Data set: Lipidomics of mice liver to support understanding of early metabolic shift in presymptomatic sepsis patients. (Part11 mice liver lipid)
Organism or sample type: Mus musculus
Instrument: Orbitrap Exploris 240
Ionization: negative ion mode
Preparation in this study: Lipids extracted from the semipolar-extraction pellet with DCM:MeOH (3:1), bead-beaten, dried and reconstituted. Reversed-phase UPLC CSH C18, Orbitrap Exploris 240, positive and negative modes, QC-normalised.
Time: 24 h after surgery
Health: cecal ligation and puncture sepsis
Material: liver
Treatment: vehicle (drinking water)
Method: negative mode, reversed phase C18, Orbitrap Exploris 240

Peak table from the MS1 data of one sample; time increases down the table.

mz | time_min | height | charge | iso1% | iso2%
452.139 | 2.20 | 8.8e4 | - | - | -
481.153 | 2.20 | 7.8e4 | - | - | -
521.082 | 2.21 | 4.6e5 | 1 | 48 | 29
382.145 | 2.21 | 2.8e5 | 1 | 23 | -
353.142 | 2.21 | 1.8e5 | - | - | -
433.191 | 2.21 | 1.2e5 | 1 | 24 | -
563.148 | 2.21 | 1.0e5 | - | - | -
439.096 | 2.21 | 1.0e5 | - | - | -
703.474 | 2.21 | 8.0e4 | - | - | -
465.207 | 2.22 | 3.1e5 | 1 | 22 | -
515.190 | 2.22 | 2.4e5 | 1 | 32 | -
507.121 | 2.22 | 2.2e5 | 1 | 39 | -
432.161 | 2.22 | 2.2e5 | 1 | 30 | -
557.059 | 2.22 | 2.2e5 | 1 | 52 | 62
465.174 | 2.22 | 2.0e5 | 1 | 16 | -
299.026 | 2.22 | 1.7e5 | - | - | -
635.076 | 2.22 | 1.6e5 | 1 | 54 | 21
403.158 | 2.22 | 1.6e5 | - | - | -
437.212 | 2.22 | 1.0e5 | - | - | -
372.116 | 2.22 | 1.0e5 | - | - | -
631.136 | 2.22 | 1.0e5 | - | - | -
422.132 | 2.22 | 8.9e4 | 1 | 46 | -
524.083 | 2.22 | 8.8e4 | - | - | -
464.074 | 2.23 | 1.1e5 | - | - | -
466.071 | 2.23 | 1.1e5 | 1 | 28 | -
474.103 | 2.23 | 9.2e4 | - | - | -
414.059 | 2.23 | 8.5e4 | - | - | -
637.050 | 2.24 | 1.8e5 | 1 | 57 | 37
416.055 | 2.24 | 8.5e4 | - | - | -
671.099 | 2.25 | 3.1e5 | 1 | 67 | 54
785.092 | 2.25 | 9.8e4 | 1 | 63 | -
651.104 | 2.26 | 2.1e5 | - | - | -
787.065 | 2.26 | 1.7e5 | 1 | 68 | 48
313.238 | 2.26 | 8.6e4 | - | - | -
299.002 | 2.27 | 3.0e5 | - | - | -
221.842 | 2.27 | 2.2e5 | - | - | -
683.058 | 2.27 | 1.1e5 | 1 | 54 | -
254.956 | 2.27 | 1.0e5 | - | - | -
255.822 | 2.27 | 1.0e5 | - | - | -
447.064 | 2.27 | 9.3e4 | 1 | 36 | 28
219.845 | 2.28 | 3.2e5 | - | - | -
341.049 | 2.28 | 2.9e5 | - | - | -
480.150 | 2.28 | 2.7e5 | - | - | -
516.127 | 2.28 | 2.1e5 | - | - | -
518.124 | 2.28 | 1.9e5 | 1 | 24 | -
653.079 | 2.28 | 1.8e5 | 1 | 47 | -
482.147 | 2.28 | 1.7e5 | - | - | -
228.960 | 2.28 | 1.5e5 | - | - | -
207.837 | 2.28 | 1.0e5 | - | - | -
215.868 | 2.28 | 7.6e4 | - | - | -
204.974 | 2.29 | 1.1e5 | - | - | -
252.996 | 2.29 | 1.0e5 | - | - | -
271.007 | 2.29 | 8.0e4 | - | - | -
205.840 | 2.31 | 1.0e5 | - | - | -
652.104 | 2.32 | 1.3e5 | - | - | -
591.137 | 2.33 | 3.0e5 | - | - | -
372.901 | 2.34 | 4.7e5 | - | - | -
533.117 | 2.34 | 3.5e5 | - | - | -
227.493 | 2.35 | 3.4e5 | - | - | -
294.885 | 2.35 | 2.7e5 | - | - | -
669.108 | 2.35 | 2.5e5 | - | - | -
223.029 | 2.36 | 3.3e5 | - | - | -
378.858 | 2.36 | 2.1e5 | - | - | -
415.096 | 2.37 | 4.9e5 | - | - | -
297.153 | 2.37 | 4.5e5 | - | - | -
539.148 | 2.37 | 4.2e5 | - | - | -
959.658 | 2.37 | 4.1e5 | - | - | -
675.123 | 2.37 | 4.0e5 | - | - | -
424.156 | 2.37 | 4.0e5 | - | - | -
339.200 | 2.37 | 3.9e5 | - | - | -
248.900 | 2.37 | 3.6e5 | - | - | -
444.068 | 2.37 | 3.4e5 | - | - | -
265.148 | 2.37 | 2.9e5 | - | - | -
413.100 | 2.37 | 2.7e5 | - | - | -
446.845 | 2.37 | 2.5e5 | - | - | -
377.273 | 2.37 | 2.4e5 | - | - | -
239.060 | 2.37 | 2.2e5 | - | - | -
704.395 | 2.37 | 2.1e5 | - | - | -
686.335 | 2.37 | 2.0e5 | - | - | -
793.228 | 2.37 | 1.9e5 | - | - | -
343.995 | 2.37 | 1.6e5 | - | - | -
647.447 | 2.38 | 4.3e5 | - | - | -
464.154 | 2.38 | 3.8e5 | - | - | -
470.160 | 2.38 | 3.3e5 | - | - | -
417.094 | 2.38 | 3.2e5 | - | - | -
291.200 | 2.38 | 3.1e5 | - | - | -
568.089 | 2.38 | 2.4e5 | 1 | 57 | -
841.372 | 2.38 | 1.8e5 | - | - | -
309.174 | 2.38 | 1.2e5 | - | - | -
567.088 | 2.39 | 3.6e5 | - | - | -
390.077 | 2.39 | 2.5e5 | - | - | -
718.105 | 2.40 | 5.0e5 | 1 | 60 | -
373.045 | 2.40 | 3.2e5 | - | - | -
737.093 | 2.40 | 1.6e5 | - | - | -
299.026 | 2.40 | 7.8e4 | - | - | -
707.076 | 2.42 | 1.1e5 | - | - | -
446.085 | 2.42 | 1.1e5 | - | - | -
533.236 | 2.42 | 9.7e4 | - | - | -
308.907 | 2.42 | 7.5e4 | - | - | -
623.089 | 2.43 | 3.3e5 | 1 | 45 | 23
651.103 | 2.44 | 2.8e5 | 1 | 44 | 32
578.085 | 2.44 | 1.2e5 | 1 | 54 | -
547.092 | 2.49 | 7.8e4 | 1 | 31 | -
419.180 | 2.52 | 1.3e5 | 1 | 32 | -
232.764 | 2.56 | 9.7e4 | - | - | -
329.249 | 2.58 | 8.3e4 | - | - | -
607.059 | 2.59 | 1.7e5 | 1 | 40 | 30
466.090 | 2.64 | 7.4e4 | - | - | -
465.304 | 2.68 | 2.1e5 | 1 | 29 | -
570.155 | 2.68 | 8.5e4 | - | - | -
209.834 | 2.70 | 7.5e4 | - | - | -
204.974 | 2.73 | 1.6e5 | - | - | -
207.837 | 2.74 | 2.0e5 | - | - | -
205.840 | 2.74 | 1.7e5 | - | - | -
651.103 | 2.78 | 1.6e5 | 1 | 56 | 39
299.002 | 2.79 | 3.8e5 | 1 | 8 | -
221.842 | 2.79 | 2.9e5 | - | - | -
419.180 | 2.79 | 1.6e5 | 1 | 33 | -
252.997 | 2.79 | 1.3e5 | - | - | -
215.868 | 2.79 | 1.2e5 | - | - | -
217.865 | 2.79 | 9.1e4 | - | - | -
346.018 | 2.80 | 1.9e5 | 1 | 16 | -
254.957 | 2.80 | 1.6e5 | - | - | -
257.819 | 2.80 | 1.3e5 | - | - | -
255.822 | 2.80 | 1.2e5 | - | - | -
271.007 | 2.80 | 1.1e5 | - | - | -
219.845 | 2.81 | 4.4e5 | - | - | -
228.960 | 2.81 | 2.1e5 | - | - | -
306.937 | 2.81 | 1.1e5 | - | - | -
229.874 | 2.81 | 9.3e4 | - | - | -
502.138 | 2.82 | 8.2e4 | 1 | 38 | 64
229.920 | 2.83 | 7.5e4 | - | - | -
341.049 | 2.86 | 3.4e5 | 1 | 17 | -
232.764 | 2.88 | 1.2e5 | - | - | -
430.860 | 2.88 | 1.1e5 | - | - | -
418.894 | 2.88 | 8.6e4 | - | - | -
757.025 | 2.89 | 3.1e5 | - | - | -
502.859 | 2.89 | 2.4e5 | - | - | -
278.908 | 2.89 | 7.6e4 | - | - | -
201.071 | 2.90 | 4.6e5 | - | - | -
769.129 | 2.90 | 4.2e5 | - | - | -
203.074 | 2.90 | 3.9e5 | - | - | -
794.030 | 2.90 | 3.7e5 | 1 | 69 | 66
770.130 | 2.90 | 3.4e5 | 1 | 58 | -
795.108 | 2.90 | 3.0e5 | 1 | 40 | -
738.100 | 2.90 | 2.6e5 | - | - | -
638.834 | 2.90 | 1.8e5 | - | - | -
715.094 | 2.90 | 1.7e5 | - | - | -
740.095 | 2.90 | 1.6e5 | 1 | 50 | -
732.022 | 2.90 | 1.6e5 | - | - | -
767.153 | 2.90 | 1.2e5 | - | - | -
1308.203 | 2.91 | 4.4e5 | 1 | 129 | -
741.135 | 2.91 | 4.1e5 | 1 | 53 | 34
681.155 | 2.91 | 3.0e5 | 1 | 61 | 49
672.149 | 2.91 | 2.2e5 | 1 | 49 | -
701.123 | 2.91 | 2.1e5 | - | - | -
636.150 | 2.91 | 1.7e5 | - | - | -
881.084 | 2.91 | 1.7e5 | - | - | -
742.051 | 2.91 | 1.6e5 | - | - | -
241.056 | 2.91 | 1.6e5 | - | - | -
700.804 | 2.91 | 1.4e5 | - | - | -
321.904 | 2.91 | 1.4e5 | - | - | -
709.078 | 2.91 | 1.3e5 | - | - | -
227.493 | 2.91 | 1.3e5 | - | - | -
232.915 | 2.91 | 1.3e5 | - | - | -
299.044 | 2.91 | 1.2e5 | - | - | -
781.032 | 2.91 | 1.1e5 | - | - | -
706.821 | 2.91 | 9.9e4 | - | - | -
771.992 | 2.92 | 4.6e5 | 1 | 62 | 55
1272.226 | 2.92 | 3.4e5 | - | - | -
758.026 | 2.92 | 2.6e5 | - | - | -
689.138 | 2.92 | 1.8e5 | - | - | -
225.025 | 2.92 | 1.2e5 | - | - | -
739.173 | 2.92 | 1.2e5 | - | - | -
498.847 | 2.92 | 9.2e4 | - | - | -
769.996 | 2.93 | 3.3e5 | 1 | 63 | -
759.021 | 2.93 | 3.2e5 | 1 | 61 | 46
240.059 | 2.93 | 2.6e5 | - | - | -
749.043 | 2.93 | 2.0e5 | 1 | 49 | -
298.047 | 2.93 | 1.6e5 | - | - | -
768.131 | 2.93 | 1.5e5 | - | - | -
767.054 | 2.93 | 1.4e5 | - | - | -
804.057 | 2.93 | 1.3e5 | - | - | -
733.023 | 2.93 | 1.1e5 | - | - | -
768.790 | 2.93 | 9.6e4 | - | - | -
554.869 | 2.93 | 9.1e4 | - | - | -
769.048 | 2.93 | 8.6e4 | - | - | -
486.882 | 2.93 | 8.5e4 | - | - | -
570.846 | 2.94 | 2.5e5 | - | - | -
794.110 | 2.94 | 2.3e5 | - | - | -
739.102 | 2.94 | 2.1e5 | - | - | -
632.817 | 2.94 | 8.9e4 | - | - | -
204.974 | 2.96 | 9.9e4 | - | - | -
543.222 | 2.97 | 8.4e4 | - | - | -
254.956 | 2.97 | 8.1e4 | - | - | -
935.357 | 2.98 | 1.4e5 | - | - | -
937.357 | 2.98 | 8.3e4 | - | - | -
518.143 | 2.99 | 1.4e5 | 1 | 28 | 83
745.116 | 2.99 | 9.4e4 | 1 | 76 | 48
523.252 | 3.00 | 9.8e4 | - | - | -
